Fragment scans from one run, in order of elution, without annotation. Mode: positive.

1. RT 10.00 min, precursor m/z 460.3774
<pre>
Masse 105.066, Int. 9
Masse 146.100, Int. 8
Masse 166.085, Int. 11
Masse 200.105, Int. 8
Masse 213.165, Int. 11
Masse 275.093, Int. 12
Masse 286.869, Int. 9
Masse 305.265, Int. 9
Masse 322.153, Int. 9
Masse 331.294, Int. 9
Masse 361.151, Int. 8
Masse 401.317, Int. 9
Masse 418.330, Int. 45
Masse 419.338, Int. 8
Masse 420.331, Int. 16
Masse 458.314, Int. 11
Masse 458.430, Int. 8
Masse 460.377, Int. 100
</pre>

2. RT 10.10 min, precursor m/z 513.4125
<pre>
Masse 102.089, Int. 11
Masse 118.085, Int. 12
Masse 144.012, Int. 10
Masse 151.118, Int. 12
Masse 155.009, Int. 13
Masse 219.185, Int. 11
Masse 282.274, Int. 11
Masse 284.257, Int. 11
Masse 311.288, Int. 11
Masse 313.280, Int. 10
Masse 323.318, Int. 10
Masse 369.349, Int. 13
Masse 397.371, Int. 16
Masse 398.386, Int. 12
Masse 408.335, Int. 10
Masse 410.366, Int. 13
Masse 415.354, Int. 12
Masse 513.416, Int. 100
</pre>

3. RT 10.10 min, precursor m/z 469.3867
<pre>
Masse 95.085, Int. 7
Masse 129.013, Int. 10
Masse 173.082, Int. 7
Masse 176.068, Int. 9
Masse 226.212, Int. 7
Masse 272.209, Int. 10
Masse 304.143, Int. 8
Masse 312.284, Int. 10
Masse 347.167, Int. 7
Masse 382.331, Int. 12
Masse 400.404, Int. 7
Masse 408.797, Int. 8
Masse 411.176, Int. 7
Masse 425.343, Int. 8
Masse 449.437, Int. 11
Masse 452.921, Int. 8
Masse 467.386, Int. 10
Masse 469.382, Int. 100
</pre>

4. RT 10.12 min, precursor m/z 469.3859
<pre>
Masse 109.097, Int. 8
Masse 117.068, Int. 10
Masse 184.073, Int. 9
Masse 185.112, Int. 8
Masse 206.158, Int. 11
Masse 240.196, Int. 10
Masse 264.271, Int. 10
Masse 347.308, Int. 9
Masse 354.328, Int. 9
Masse 369.195, Int. 11
Masse 378.984, Int. 10
Masse 424.061, Int. 9
Masse 425.421, Int. 10
Masse 449.357, Int. 9
Masse 453.034, Int. 9
Masse 466.433, Int. 10
Masse 466.520, Int. 9
Masse 469.386, Int. 100
</pre>

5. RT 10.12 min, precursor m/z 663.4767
<pre>
Masse 79.053, Int. 17
Masse 166.056, Int. 16
Masse 197.179, Int. 16
Masse 264.267, Int. 52
Masse 265.253, Int. 24
Masse 275.200, Int. 16
Masse 339.297, Int. 17
Masse 355.299, Int. 19
Masse 393.209, Int. 16
Masse 427.231, Int. 17
Masse 520.493, Int. 16
Masse 601.978, Int. 18
Masse 618.617, Int. 19
Masse 660.525, Int. 19
Masse 660.649, Int. 23
Masse 661.459, Int. 42
Masse 661.535, Int. 24
Masse 663.475, Int. 100
</pre>

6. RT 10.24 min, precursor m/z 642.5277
<pre>
Masse 100.089, Int. 14
Masse 113.114, Int. 13
Masse 132.098, Int. 14
Masse 135.118, Int. 20
Masse 173.131, Int. 14
Masse 179.101, Int. 15
Masse 216.187, Int. 15
Masse 227.125, Int. 100
Masse 258.247, Int. 13
Masse 275.197, Int. 16
Masse 284.258, Int. 26
Masse 293.221, Int. 18
Masse 313.275, Int. 19
Masse 333.204, Int. 29
Masse 411.350, Int. 22
Masse 483.375, Int. 32
Masse 489.307, Int. 14
Masse 605.461, Int. 22
</pre>

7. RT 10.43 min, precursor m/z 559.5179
<pre>
Masse 95.080, Int. 11
Masse 123.115, Int. 12
Masse 161.099, Int. 12
Masse 246.248, Int. 10
Masse 251.050, Int. 11
Masse 262.134, Int. 13
Masse 352.358, Int. 13
Masse 360.324, Int. 14
Masse 383.304, Int. 11
Masse 406.321, Int. 11
Masse 413.251, Int. 12
Masse 416.358, Int. 11
Masse 485.193, Int. 10
Masse 519.410, Int. 19
Masse 556.582, Int. 15
Masse 557.427, Int. 17
Masse 557.583, Int. 12
Masse 559.522, Int. 100
</pre>

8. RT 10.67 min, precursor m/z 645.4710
<pre>
Masse 97.061, Int. 11
Masse 98.988, Int. 10
Masse 133.089, Int. 11
Masse 212.104, Int. 10
Masse 247.169, Int. 11
Masse 262.256, Int. 16
Masse 264.271, Int. 17
Masse 293.214, Int. 17
Masse 312.240, Int. 11
Masse 313.275, Int. 14
Masse 315.279, Int. 12
Masse 333.211, Int. 24
Masse 335.208, Int. 18
Masse 341.307, Int. 11
Masse 391.248, Int. 12
Masse 452.308, Int. 11
Masse 643.522, Int. 13
Masse 645.471, Int. 100
</pre>

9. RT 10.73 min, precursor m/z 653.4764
<pre>
Masse 93.067, Int. 15
Masse 97.102, Int. 16
Masse 102.071, Int. 14
Masse 117.089, Int. 15
Masse 129.065, Int. 17
Masse 155.130, Int. 14
Masse 264.268, Int. 24
Masse 282.271, Int. 19
Masse 282.293, Int. 15
Masse 284.292, Int. 15
Masse 326.272, Int. 18
Masse 337.274, Int. 21
Masse 357.199, Int. 16
Masse 564.372, Int. 16
Masse 643.206, Int. 17
Masse 650.499, Int. 19
Masse 651.518, Int. 20
Masse 653.479, Int. 100
</pre>

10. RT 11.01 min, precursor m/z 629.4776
<pre>
Masse 99.091, Int. 15
Masse 149.097, Int. 16
Masse 165.115, Int. 13
Masse 172.865, Int. 13
Masse 198.141, Int. 12
Masse 314.298, Int. 13
Masse 317.208, Int. 14
Masse 393.391, Int. 12
Masse 403.289, Int. 13
Masse 409.086, Int. 12
Masse 437.262, Int. 12
Masse 442.385, Int. 17
Masse 444.315, Int. 12
Masse 567.010, Int. 12
Masse 599.172, Int. 14
Masse 614.622, Int. 13
Masse 627.420, Int. 12
Masse 629.476, Int. 100
</pre>

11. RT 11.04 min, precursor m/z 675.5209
<pre>
Masse 87.041, Int. 16
Masse 89.059, Int. 15
Masse 123.115, Int. 14
Masse 175.152, Int. 13
Masse 184.081, Int. 24
Masse 184.141, Int. 14
Masse 217.198, Int. 13
Masse 264.266, Int. 14
Masse 265.302, Int. 13
Masse 339.072, Int. 13
Masse 385.301, Int. 18
Masse 514.493, Int. 14
Masse 563.411, Int. 16
Masse 578.530, Int. 13
Masse 615.483, Int. 22
Masse 672.642, Int. 15
Masse 673.503, Int. 42
Masse 675.522, Int. 100
</pre>

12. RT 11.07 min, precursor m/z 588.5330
<pre>
Masse 99.113, Int. 17
Masse 161.132, Int. 17
Masse 179.178, Int. 19
Masse 189.014, Int. 24
Masse 201.199, Int. 18
Masse 221.137, Int. 17
Masse 252.273, Int. 16
Masse 276.221, Int. 16
Masse 291.112, Int. 17
Masse 311.260, Int. 16
Masse 313.287, Int. 19
Masse 367.288, Int. 17
Masse 385.295, Int. 18
Masse 387.330, Int. 16
Masse 545.371, Int. 20
Masse 585.507, Int. 19
Masse 585.617, Int. 29
Masse 588.537, Int. 100
</pre>

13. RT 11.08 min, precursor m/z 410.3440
<pre>
Masse 140.145, Int. 10
Masse 142.065, Int. 9
Masse 184.075, Int. 9
Masse 197.132, Int. 8
Masse 209.091, Int. 8
Masse 276.175, Int. 11
Masse 298.107, Int. 8
Masse 300.056, Int. 9
Masse 311.179, Int. 11
Masse 316.221, Int. 10
Masse 324.273, Int. 34
Masse 349.151, Int. 11
Masse 352.267, Int. 9
Masse 368.279, Int. 11
Masse 369.684, Int. 11
Masse 390.301, Int. 9
Masse 408.330, Int. 13
Masse 410.346, Int. 100
</pre>

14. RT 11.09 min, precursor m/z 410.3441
<pre>
Masse 128.018, Int. 10
Masse 130.033, Int. 12
Masse 150.069, Int. 12
Masse 151.074, Int. 9
Masse 182.082, Int. 11
Masse 183.130, Int. 8
Masse 184.072, Int. 8
Masse 185.077, Int. 8
Masse 243.184, Int. 8
Masse 248.135, Int. 8
Masse 266.281, Int. 21
Masse 284.183, Int. 8
Masse 312.200, Int. 10
Masse 324.231, Int. 9
Masse 332.346, Int. 11
Masse 370.269, Int. 11
Masse 408.337, Int. 8
Masse 410.342, Int. 100
</pre>

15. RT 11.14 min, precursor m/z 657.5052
<pre>
Masse 89.058, Int. 18
Masse 99.115, Int. 16
Masse 133.080, Int. 16
Masse 139.118, Int. 16
Masse 209.129, Int. 15
Masse 242.286, Int. 17
Masse 279.233, Int. 15
Masse 294.265, Int. 15
Masse 319.272, Int. 15
Masse 336.290, Int. 19
Masse 346.023, Int. 15
Masse 376.238, Int. 15
Masse 588.531, Int. 37
Masse 589.528, Int. 36
Masse 603.457, Int. 15
Masse 654.549, Int. 23
Masse 655.492, Int. 100
Masse 657.505, Int. 91
</pre>

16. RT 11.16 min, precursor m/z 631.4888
<pre>
Masse 95.081, Int. 9
Masse 105.061, Int. 16
Masse 171.102, Int. 9
Masse 194.200, Int. 11
Masse 291.192, Int. 14
Masse 319.219, Int. 16
Masse 349.247, Int. 9
Masse 423.205, Int. 9
Masse 430.994, Int. 10
Masse 463.382, Int. 10
Masse 493.272, Int. 10
Masse 529.358, Int. 9
Masse 571.348, Int. 10
Masse 596.294, Int. 12
Masse 629.475, Int. 100
Masse 629.551, Int. 10
Masse 629.604, Int. 11
Masse 631.486, Int. 77
</pre>

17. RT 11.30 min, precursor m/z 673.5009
<pre>
Masse 89.059, Int. 15
Masse 93.069, Int. 11
Masse 131.078, Int. 12
Masse 184.073, Int. 10
Masse 247.244, Int. 11
Masse 282.281, Int. 10
Masse 326.962, Int. 13
Masse 333.268, Int. 13
Masse 441.336, Int. 12
Masse 457.293, Int. 11
Masse 488.425, Int. 11
Masse 511.793, Int. 10
Masse 514.332, Int. 11
Masse 615.566, Int. 16
Masse 628.454, Int. 10
Masse 670.558, Int. 16
Masse 670.650, Int. 15
Masse 673.501, Int. 100
</pre>

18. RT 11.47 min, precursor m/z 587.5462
<pre>
Masse 120.076, Int. 10
Masse 121.096, Int. 10
Masse 124.089, Int. 11
Masse 244.146, Int. 12
Masse 320.310, Int. 10
Masse 326.987, Int. 10
Masse 331.915, Int. 12
Masse 353.320, Int. 11
Masse 399.339, Int. 10
Masse 426.434, Int. 11
Masse 451.965, Int. 10
Masse 545.375, Int. 11
Masse 584.608, Int. 16
Masse 585.339, Int. 11
Masse 585.459, Int. 13
Masse 585.483, Int. 10
Masse 585.600, Int. 16
Masse 587.553, Int. 100
</pre>

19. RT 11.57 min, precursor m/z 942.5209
<pre>
Masse 98.084, Int. 21
Masse 101.069, Int. 100
Masse 117.085, Int. 17
Masse 119.090, Int. 16
Masse 163.111, Int. 15
Masse 175.130, Int. 13
Masse 281.139, Int. 15
Masse 287.164, Int. 13
Masse 415.212, Int. 16
Masse 427.249, Int. 20
Masse 509.380, Int. 14
Masse 523.401, Int. 13
Masse 561.366, Int. 13
Masse 574.307, Int. 20
Masse 635.960, Int. 13
Masse 673.597, Int. 13
Masse 772.507, Int. 13
Masse 939.682, Int. 13
</pre>

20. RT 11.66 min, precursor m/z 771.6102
<pre>
Masse 93.069, Int. 14
Masse 123.110, Int. 13
Masse 164.022, Int. 15
Masse 184.073, Int. 100
Masse 267.267, Int. 12
Masse 280.151, Int. 13
Masse 367.361, Int. 14
Masse 415.217, Int. 13
Masse 515.372, Int. 13
Masse 565.533, Int. 17
Masse 599.529, Int. 13
Masse 626.526, Int. 15
Masse 627.524, Int. 22
Masse 628.539, Int. 22
Masse 637.553, Int. 13
Masse 756.045, Int. 13
Masse 769.572, Int. 19
Masse 769.615, Int. 14
</pre>

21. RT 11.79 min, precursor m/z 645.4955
<pre>
Masse 203.181, Int. 12
Masse 212.208, Int. 11
Masse 264.267, Int. 17
Masse 280.271, Int. 11
Masse 282.281, Int. 11
Masse 341.310, Int. 11
Masse 382.981, Int. 11
Masse 426.324, Int. 12
Masse 441.387, Int. 12
Masse 542.538, Int. 12
Masse 576.490, Int. 18
Masse 577.508, Int. 14
Masse 578.502, Int. 14
Masse 608.417, Int. 100
Masse 609.404, Int. 11
Masse 643.452, Int. 16
Masse 643.526, Int. 12
Masse 645.498, Int. 14
</pre>

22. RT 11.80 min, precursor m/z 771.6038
<pre>
Masse 145.080, Int. 14
Masse 151.143, Int. 15
Masse 153.131, Int. 15
Masse 164.011, Int. 22
Masse 173.134, Int. 16
Masse 183.176, Int. 14
Masse 184.073, Int. 100
Masse 195.005, Int. 36
Masse 195.099, Int. 29
Masse 196.084, Int. 15
Masse 341.266, Int. 14
Masse 585.765, Int. 14
Masse 629.471, Int. 14
Masse 629.545, Int. 19
Masse 630.549, Int. 15
Masse 631.477, Int. 14
Masse 769.568, Int. 33
Masse 771.610, Int. 98
</pre>

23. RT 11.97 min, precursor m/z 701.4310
<pre>
Masse 115.078, Int. 9
Masse 173.074, Int. 7
Masse 183.154, Int. 9
Masse 184.072, Int. 80
Masse 184.886, Int. 7
Masse 185.076, Int. 8
Masse 631.490, Int. 10
Masse 632.502, Int. 10
Masse 633.511, Int. 10
Masse 643.544, Int. 7
Masse 645.369, Int. 100
Masse 645.467, Int. 8
Masse 646.370, Int. 32
Masse 647.379, Int. 19
Masse 684.633, Int. 9
Masse 699.523, Int. 9
Masse 699.575, Int. 11
Masse 699.636, Int. 12
</pre>

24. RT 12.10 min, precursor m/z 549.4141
<pre>
Masse 101.077, Int. 39
Masse 117.089, Int. 30
Masse 162.043, Int. 51
Masse 163.120, Int. 32
Masse 177.161, Int. 41
Masse 187.151, Int. 44
Masse 295.219, Int. 36
Masse 296.262, Int. 31
Masse 298.342, Int. 100
Masse 299.346, Int. 31
Masse 305.133, Int. 96
Masse 337.288, Int. 40
Masse 411.352, Int. 33
Masse 511.449, Int. 33
Masse 513.374, Int. 30
Masse 546.365, Int. 30
Masse 546.521, Int. 35
Masse 547.645, Int. 35
</pre>

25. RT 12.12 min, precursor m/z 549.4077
<pre>
Masse 87.039, Int. 58
Masse 101.071, Int. 92
Masse 107.083, Int. 70
Masse 108.089, Int. 73
Masse 135.072, Int. 65
Masse 162.048, Int. 58
Masse 165.127, Int. 67
Masse 172.075, Int. 63
Masse 193.013, Int. 56
Masse 225.082, Int. 67
Masse 261.228, Int. 63
Masse 267.299, Int. 63
Masse 296.298, Int. 75
Masse 439.363, Int. 63
Masse 489.383, Int. 61
Masse 519.353, Int. 68
Masse 546.397, Int. 55
Masse 549.402, Int. 100
</pre>

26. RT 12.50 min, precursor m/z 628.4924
<pre>
Masse 163.111, Int. 16
Masse 175.146, Int. 13
Masse 179.075, Int. 13
Masse 265.161, Int. 13
Masse 313.271, Int. 63
Masse 313.326, Int. 14
Masse 378.257, Int. 13
Masse 381.305, Int. 13
Masse 384.352, Int. 14
Masse 524.481, Int. 14
Masse 541.330, Int. 16
Masse 541.418, Int. 13
Masse 560.502, Int. 100
Masse 560.568, Int. 14
Masse 561.508, Int. 59
Masse 562.502, Int. 22
Masse 575.515, Int. 13
Masse 625.560, Int. 16
</pre>

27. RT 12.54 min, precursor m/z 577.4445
<pre>
Masse 105.031, Int. 17
Masse 124.087, Int. 15
Masse 167.103, Int. 19
Masse 219.120, Int. 14
Masse 283.260, Int. 15
Masse 351.246, Int. 16
Masse 353.111, Int. 19
Masse 353.302, Int. 18
Masse 365.264, Int. 33
Masse 376.230, Int. 21
Masse 391.375, Int. 16
Masse 433.324, Int. 62
Masse 434.334, Int. 27
Masse 545.547, Int. 18
Masse 547.387, Int. 16
Masse 574.551, Int. 18
Masse 575.495, Int. 15
Masse 577.446, Int. 100
</pre>

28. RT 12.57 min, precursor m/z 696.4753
<pre>
Masse 83.046, Int. 7
Masse 175.127, Int. 6
Masse 228.196, Int. 6
Masse 369.348, Int. 6
Masse 383.316, Int. 9
Masse 425.261, Int. 7
Masse 468.562, Int. 6
Masse 497.166, Int. 6
Masse 499.344, Int. 7
Masse 560.500, Int. 100
Masse 560.607, Int. 7
Masse 561.506, Int. 49
Masse 562.507, Int. 12
Masse 569.525, Int. 6
Masse 692.605, Int. 6
Masse 693.483, Int. 10
Masse 694.637, Int. 17
Masse 694.689, Int. 6
</pre>

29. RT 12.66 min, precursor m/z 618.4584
<pre>
Masse 134.022, Int. 13
Masse 198.967, Int. 12
Masse 215.125, Int. 13
Masse 231.211, Int. 11
Masse 264.265, Int. 12
Masse 289.987, Int. 13
Masse 336.202, Int. 15
Masse 338.345, Int. 15
Masse 396.412, Int. 10
Masse 453.309, Int. 12
Masse 492.315, Int. 11
Masse 560.502, Int. 100
Masse 560.557, Int. 17
Masse 560.593, Int. 19
Masse 561.505, Int. 26
Masse 561.583, Int. 14
Masse 615.371, Int. 16
Masse 616.577, Int. 21
</pre>

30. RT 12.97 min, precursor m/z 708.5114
<pre>
Masse 184.073, Int. 10
Masse 385.782, Int. 4
Masse 440.200, Int. 4
Masse 495.268, Int. 33
Masse 496.272, Int. 12
Masse 551.327, Int. 100
Masse 552.330, Int. 29
Masse 552.390, Int. 4
Masse 553.334, Int. 5
Masse 607.393, Int. 74
Masse 608.394, Int. 39
Masse 608.454, Int. 4
Masse 609.403, Int. 7
Masse 663.453, Int. 74
Masse 664.458, Int. 27
Masse 665.337, Int. 4
Masse 665.460, Int. 13
Masse 708.506, Int. 5
</pre>

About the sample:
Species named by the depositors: Homo sapiens
Instrument: maXis
Preparation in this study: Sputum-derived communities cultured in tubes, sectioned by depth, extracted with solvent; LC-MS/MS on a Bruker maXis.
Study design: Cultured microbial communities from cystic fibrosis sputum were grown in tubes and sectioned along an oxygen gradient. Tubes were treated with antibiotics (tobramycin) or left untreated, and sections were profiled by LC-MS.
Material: sputum culture section
Study: 3D WinCF Tubes
Accession: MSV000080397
